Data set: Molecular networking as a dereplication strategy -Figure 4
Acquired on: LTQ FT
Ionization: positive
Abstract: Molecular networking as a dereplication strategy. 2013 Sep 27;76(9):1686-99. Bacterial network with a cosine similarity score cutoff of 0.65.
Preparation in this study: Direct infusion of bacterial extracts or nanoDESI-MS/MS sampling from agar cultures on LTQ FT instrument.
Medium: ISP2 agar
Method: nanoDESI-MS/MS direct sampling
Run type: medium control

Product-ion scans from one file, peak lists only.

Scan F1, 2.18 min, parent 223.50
119.93 10
133.90 7
166.07 20
176.90 100
177.93 11
204.85 25
205.89 19
214.41 9

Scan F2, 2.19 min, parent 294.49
117.96 6
118.98 4
128.96 42
247.01 4
275.02 8
276.00 100
277.07 16
284.82 4

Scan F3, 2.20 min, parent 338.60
156.01 3
156.97 5
158.79 13
175.03 8
198.08 3
206.00 3
207.00 4
226.12 4
240.16 4
268.18 5
278.03 4
279.10 6
293.01 5
294.90 4
303.17 35
304.19 13
319.12 6
320.07 16
321.13 100
322.15 31
328.40 10
329.47 10
330.35 10

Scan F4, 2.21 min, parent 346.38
117.92 23
129.02 44
129.94 18
146.98 52
151.97 16
156.99 14
165.99 16
174.97 43
184.88 32
198.98 10
212.97 28
213.93 29
214.96 24
217.08 12
227.98 58
228.97 40
232.01 13
256.06 15
270.05 20
301.15 14
303.18 11
310.07 36
327.05 67
328.08 100
329.03 56
330.06 10
336.11 14
336.62 14

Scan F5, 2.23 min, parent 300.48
116.11 10
132.00 100
135.94 32
166.00 9
169.05 11
171.10 7
186.00 11
187.90 11
203.99 12
208.99 7
211.07 25
211.97 7
225.03 9
226.99 10
228.13 10
241.02 15
244.93 8
253.02 8
253.94 16
255.05 14
256.08 10
270.92 18
273.18 9
281.01 24
282.06 60
283.05 98
284.01 18
292.03 10

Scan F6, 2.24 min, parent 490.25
147.94 74
229.00 18
229.99 7
246.98 6
260.97 19
262.03 8
263.00 23
277.10 8
326.07 6
342.05 8
343.05 12
346.98 14
358.11 14
359.12 12
361.02 9
371.07 7
373.08 13
374.18 11
376.09 6
445.09 8
446.09 9
454.20 9
471.15 63
472.13 100
473.09 17
479.62 9
480.21 13
480.96 14

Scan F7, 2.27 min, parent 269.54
109.97 16
135.96 39
136.96 45
155.93 12
211.04 19
222.95 6
250.97 100
252.01 17
253.06 46

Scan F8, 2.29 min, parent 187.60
69.95 28
85.95 5
115.94 100
116.93 7
123.87 7
142.00 10
143.98 8
145.94 79
168.95 10
169.95 18
171.00 10
178.97 6

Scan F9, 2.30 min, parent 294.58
117.93 3
128.98 31
275.04 4
276.01 100
277.04 16
284.95 4

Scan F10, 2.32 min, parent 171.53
71.94 7
85.95 3
88.92 4
100.05 5
109.13 4
124.89 13
126.00 15
126.94 4
128.00 5
129.03 4
142.97 11
152.94 100
153.89 16
154.86 4

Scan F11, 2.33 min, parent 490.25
147.92 91
229.06 19
244.99 7
247.08 7
258.06 7
261.00 18
262.01 11
262.97 25
277.00 8
342.03 11
343.06 12
343.97 7
346.97 17
358.06 18
359.03 10
361.05 11
371.14 13
373.17 14
374.17 9
375.13 10
376.26 9
445.09 8
446.16 9
454.13 13
471.17 70
472.13 100
473.13 20
480.19 32

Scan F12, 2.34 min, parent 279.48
85.92 100
98.85 9
103.97 43
115.98 48
119.93 54
129.12 10
135.95 19
147.05 8
147.92 6
148.96 9
150.00 14
165.95 90
181.87 6
204.75 74
220.88 54
222.71 4
233.04 30
233.92 8
235.02 6
249.05 6
250.00 6
250.96 4
260.05 18
260.97 86
261.97 90
263.09 10
269.81 30
270.70 13
